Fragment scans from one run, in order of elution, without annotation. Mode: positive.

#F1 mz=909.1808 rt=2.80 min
strong (>30%): 613.1351 614.1285 631.1403
medium (5-30%): 279.0869 301.0679 323.0495 595.1207 596.1392 616.1268 632.1398

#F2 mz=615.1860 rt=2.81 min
strong (>30%): 301.0702 337.1006
medium (5-30%): 109.0565 278.9590 319.2471 323.0554 338.1053 338.1706 371.0670 599.1488

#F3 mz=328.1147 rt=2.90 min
strong (>30%): 238.0795 282.0700 310.1032
medium (5-30%): 131.9277 210.0453 210.0822 211.0497 282.1191 283.0762 311.1045

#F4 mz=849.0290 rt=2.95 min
strong (>30%): 293.0098 308.9843
medium (5-30%): 294.0123 295.0066 310.9836 311.0287 311.9831 314.9882 578.9997 597.0183

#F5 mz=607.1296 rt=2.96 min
strong (>30%): 337.1024
medium (5-30%): 130.9544 155.9988 251.1105 293.0066 314.9875 322.0526 338.1043 480.1045 525.7839

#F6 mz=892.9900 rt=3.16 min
strong (>30%): 285.0154 306.9987 308.9926 328.9799 624.9870 626.9850 646.9765
medium (5-30%): 307.9994 625.9991 628.9960

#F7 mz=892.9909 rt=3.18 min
strong (>30%): 306.9995 308.0003 328.9809 624.9896
medium (5-30%): 308.9944 310.9966 325.0150 376.9958 607.9775 628.9905

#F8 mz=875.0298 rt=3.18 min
strong (>30%): 306.9977 308.9958
medium (5-30%): 307.0587 308.0018 325.0114
weak (<5%): 209.2285 309.9910 337.1034 458.8582 736.8331

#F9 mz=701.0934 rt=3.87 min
strong (>30%): 333.0580 355.0410
medium (5-30%): 334.0587 356.0408 681.0910
weak (<5%): 335.0561 357.0414 373.0512 660.1045 683.0590

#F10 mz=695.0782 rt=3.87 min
strong (>30%): 333.0594 385.0466 659.0975 660.1058
medium (5-30%): 349.0230 386.0455 403.0585 584.0682 661.0969 677.2111

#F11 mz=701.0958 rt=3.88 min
strong (>30%): 333.0578 355.0417
medium (5-30%): 334.0609 356.0434 357.0439 385.0432 681.0734
weak (<5%): 216.0636 375.0600 661.0983

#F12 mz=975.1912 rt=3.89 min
strong (>30%): 355.0425
medium (5-30%): 311.0687 312.0843 333.0613 356.0412 357.0432 665.1091
weak (<5%): 180.2066 683.1425 687.1041

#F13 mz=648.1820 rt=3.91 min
strong (>30%): 333.0600 335.0573 337.1018
medium (5-30%): 334.0626 338.1076
weak (<5%): 97.9795 177.0531 187.0873 335.1836 339.0991

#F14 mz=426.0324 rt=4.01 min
strong (>30%): 156.0026
medium (5-30%): 93.0482 108.0305 116.0240 123.1036 137.1270 156.0711 190.1750 217.0319 247.0471

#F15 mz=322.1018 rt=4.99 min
strong (>30%): 322.0983
medium (5-30%): 115.0411 117.0564 126.1398 145.0561 148.9997 180.0547 192.8326 240.1131 264.8742

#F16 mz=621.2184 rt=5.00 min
strong (>30%): 322.1024
medium (5-30%): 245.1034 253.0386 262.8786 285.1319 300.1172 323.1070 324.1136 395.9596 598.0748

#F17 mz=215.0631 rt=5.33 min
strong (>30%): 84.9476 115.0391 156.0782 165.1705 180.1722 184.1054 197.0796 212.0971 213.1050 213.1342

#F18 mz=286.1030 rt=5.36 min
strong (>30%): 184.1038 212.0997 268.0921
medium (5-30%): 141.9814 185.1075 190.1725 213.1001 240.0956 269.0932 286.1031

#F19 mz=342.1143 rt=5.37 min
strong (>30%): 268.0919 328.0969 342.1140
medium (5-30%): 269.0945 276.0853 314.0824 316.0837 319.0918 333.1089 334.0963

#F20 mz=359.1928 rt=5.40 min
strong (>30%): 268.0923
medium (5-30%): 132.0782 184.0998 185.1100 212.1018 240.0958 258.0698 269.0970 286.0991 294.0949

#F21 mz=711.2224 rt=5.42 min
strong (>30%): 398.0861 416.1006
medium (5-30%): 178.0939 266.7864 285.0848 325.9092 336.1125 384.8284 399.0865 417.1088

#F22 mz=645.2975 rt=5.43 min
strong (>30%): 336.1161
medium (5-30%): 268.0910 269.0959 314.1328 334.1032 337.1190
weak (<5%): 139.1013 181.0750 268.0543 355.1730

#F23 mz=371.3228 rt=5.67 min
strong (>30%): 268.2569
medium (5-30%): 105.0231 113.0455 143.1398 192.8383 211.2013 211.8591 269.2622 270.2626 354.7352

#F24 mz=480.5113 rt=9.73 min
strong (>30%): 480.5107
medium (5-30%): 95.0747 182.8018 182.8879 228.2283 242.8375 256.2581 257.2631 342.3616 355.1541

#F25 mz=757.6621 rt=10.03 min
strong (>30%): 256.8135 258.8108 372.7354 374.7292 430.6923 432.6979 434.6911 488.6532 544.6093 546.6184

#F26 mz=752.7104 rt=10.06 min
strong (>30%): 430.6984 432.6889 488.6568
medium (5-30%): 254.8242 372.7404 428.6925 483.7061 486.6633 487.6980 490.6548

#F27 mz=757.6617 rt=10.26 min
strong (>30%): 256.8172 432.6909 434.6855 488.6561 490.6508
medium (5-30%): 254.8231 374.7411 428.7043 544.6122 548.6132

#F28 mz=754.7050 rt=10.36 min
strong (>30%): 256.8213 428.7003 430.6937 432.6908 434.6860 486.6525 488.6559 490.6512
medium (5-30%): 254.8153 436.6838

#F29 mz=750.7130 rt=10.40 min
strong (>30%): 372.7365 374.7413 425.7428 428.6964 430.6989 432.6910 486.6591
medium (5-30%): 254.8204 256.8165 488.6608

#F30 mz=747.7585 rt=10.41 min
strong (>30%): 196.8569 370.7349 372.7316 374.7320 376.7287 425.7390 427.7420 428.7016 430.6967 432.6905

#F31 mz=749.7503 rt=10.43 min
strong (>30%): 256.8145 370.7377 372.7359 374.7309 428.6973 430.6951 432.6948
medium (5-30%): 254.8210 425.7435 486.6566

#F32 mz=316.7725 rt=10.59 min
strong (>30%): 80.9323 91.0399 136.0771 141.1112 189.0258 190.0905 213.1106 239.1366 278.1600 315.1373

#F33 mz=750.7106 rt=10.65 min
strong (>30%): 372.7339 374.7321 376.7266 430.6951 432.6936
medium (5-30%): 425.7382 427.7291 429.7345 482.7401 488.6629

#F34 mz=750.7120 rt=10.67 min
strong (>30%): 254.8206 256.8147 374.7310 428.6980 429.7300 430.6956 432.6950 434.6879 486.6605
medium (5-30%): 376.7236

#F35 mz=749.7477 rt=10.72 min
strong (>30%): 372.7360 374.7348 376.7310 427.7304 428.6978 430.6963 432.6901 434.6880 480.7412 486.6547

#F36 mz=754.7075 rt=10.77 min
strong (>30%): 430.6959 432.6925 434.6919 486.6542 488.6535
medium (5-30%): 256.8122 372.7342 374.7277 436.6815 487.6914

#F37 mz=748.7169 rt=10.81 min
strong (>30%): 372.7368 374.7330 376.7310 425.7421 427.7366 428.6981 430.6929 432.6868
medium (5-30%): 314.7771 485.6911

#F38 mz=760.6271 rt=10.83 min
strong (>30%): 254.8184 256.8137 372.7362 430.6944 432.6899 488.6566 490.6550 546.6146 548.6116 550.6118

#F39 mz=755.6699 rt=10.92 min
strong (>30%): 430.6956 432.6933 434.6896 488.6546 490.6571 544.6161
medium (5-30%): 372.7318 374.7277 486.6583 546.6104

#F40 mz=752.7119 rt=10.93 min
strong (>30%): 256.8152 372.7382 374.7328 430.6985 432.6938 434.6896 485.6989 487.6978 488.6544 490.6550

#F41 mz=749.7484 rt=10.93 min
strong (>30%): 372.7362 374.7329 427.7376 428.6987 430.6936 432.6914 483.7046
medium (5-30%): 370.7375 371.7746 429.7309

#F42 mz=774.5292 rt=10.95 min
strong (>30%): 256.8136 430.6929 432.6971 548.6130 606.5707 666.5259
medium (5-30%): 428.7079 610.5590 612.5511 724.5071

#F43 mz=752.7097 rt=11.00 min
strong (>30%): 372.7364 428.6991 430.6976 432.6909 434.6898 485.6861 486.6516 488.6512 490.6529
medium (5-30%): 374.7316

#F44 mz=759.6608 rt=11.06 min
strong (>30%): 314.7800 428.6942 432.6893 488.6545 544.6120 546.6112 548.6102
medium (5-30%): 254.8155 258.8042 550.6062

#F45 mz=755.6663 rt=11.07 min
strong (>30%): 430.6937 432.6907 434.6867 488.6516 490.6506
medium (5-30%): 254.8184 372.7291 436.6820 486.6572 546.6122

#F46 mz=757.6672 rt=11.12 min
strong (>30%): 254.8207 256.8132 430.6962 432.6900 434.6896 486.6512 488.6516 494.6541 544.6140 546.6054

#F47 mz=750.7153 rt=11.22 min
strong (>30%): 254.8208 370.7444 372.7343 374.7348 428.6985 430.6977 432.6969 483.7056 486.6637 488.6612

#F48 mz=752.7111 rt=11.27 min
strong (>30%): 372.7384 374.7338 430.6951 430.7471 432.6970 434.6885 487.6887 488.6536 490.6505
medium (5-30%): 376.7377

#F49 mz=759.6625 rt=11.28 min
strong (>30%): 374.7319 430.6972 434.6857 486.6534 488.6563 490.6547 492.6509 546.6082 548.6111 550.6130

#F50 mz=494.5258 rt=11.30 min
strong (>30%): 211.0356 494.5256
medium (5-30%): 106.9513 123.0775 140.8902 196.8595 231.0760 233.0214 437.2141 485.3899

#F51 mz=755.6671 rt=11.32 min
strong (>30%): 372.7329 374.7349 430.6972 432.6941 486.6600 488.6564 546.6133
medium (5-30%): 434.6870 544.6265 545.6438

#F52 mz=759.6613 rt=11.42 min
strong (>30%): 430.6935 432.6913 486.6588 488.6571 490.6510 544.6125 546.6085 548.6121
medium (5-30%): 372.7369 436.6884

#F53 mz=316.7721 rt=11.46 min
strong (>30%): 80.9331 102.1031 105.0226 113.0471 121.0845 138.8992 190.0428 198.8549 213.1003 214.1066

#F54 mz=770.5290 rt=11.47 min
strong (>30%): 548.6108 606.5657 608.5621 662.5210 664.5270 666.5219
medium (5-30%): 254.8122 432.6865 610.5590 612.5685

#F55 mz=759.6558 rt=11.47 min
strong (>30%): 428.6932 430.6944 432.6873 434.6852 486.6567 488.6535 544.6127 546.6095 548.6059 550.6116

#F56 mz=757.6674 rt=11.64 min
strong (>30%): 256.8173 374.7401 430.6957 488.6542 490.6547 546.6155
medium (5-30%): 258.8136 432.6949 436.6842 544.6176

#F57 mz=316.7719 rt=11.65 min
strong (>30%): 80.9324 161.9441 168.0625 183.0522 213.1110 220.0976 256.8159 257.1230 274.1327 301.2895

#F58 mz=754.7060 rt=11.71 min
strong (>30%): 428.7018 430.6937 432.6913 488.6518
medium (5-30%): 254.8173 256.8167 374.7283 434.6892 486.6570 544.6136

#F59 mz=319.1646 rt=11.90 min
strong (>30%): 82.9296 319.1625
medium (5-30%): 158.0595 197.0720 213.1030 236.1263 263.1118 278.1359 280.1202 302.1504

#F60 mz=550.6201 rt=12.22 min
strong (>30%): 550.6265
medium (5-30%): 103.9964 138.8972 140.8891 142.8899 202.8504 254.8113 312.3896 313.0892 405.3574

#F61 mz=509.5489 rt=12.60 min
strong (>30%): 82.9351 107.9614 123.0271 147.0003 170.0613 219.0085 235.1224 256.2592 277.0710 509.5515

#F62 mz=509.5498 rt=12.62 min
strong (>30%): 256.2515 284.2964 509.5471
medium (5-30%): 249.0771 256.2738 257.2642 337.1090 425.3518 452.2702 495.8171

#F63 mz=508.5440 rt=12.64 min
strong (>30%): 508.5453
medium (5-30%): 80.9352 82.9274 102.0754 177.1164 198.9903 256.2580 284.2910 315.0167 506.3199

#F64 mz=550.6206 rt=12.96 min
strong (>30%): 133.0081 158.9606 198.8523 199.1145 206.8835 256.8207 295.2925 363.2941 431.2761 433.0573

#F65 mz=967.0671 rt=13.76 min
strong (>30%): 922.0075
medium (5-30%): 125.0215 277.2023 353.2728 408.1206 480.7187 733.6095 738.6091 805.8038 923.0139

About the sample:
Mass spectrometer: maXis
Method: maXis QTOF
Run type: pooled QC
Project: Coral Interface Metabolomics
MassIVE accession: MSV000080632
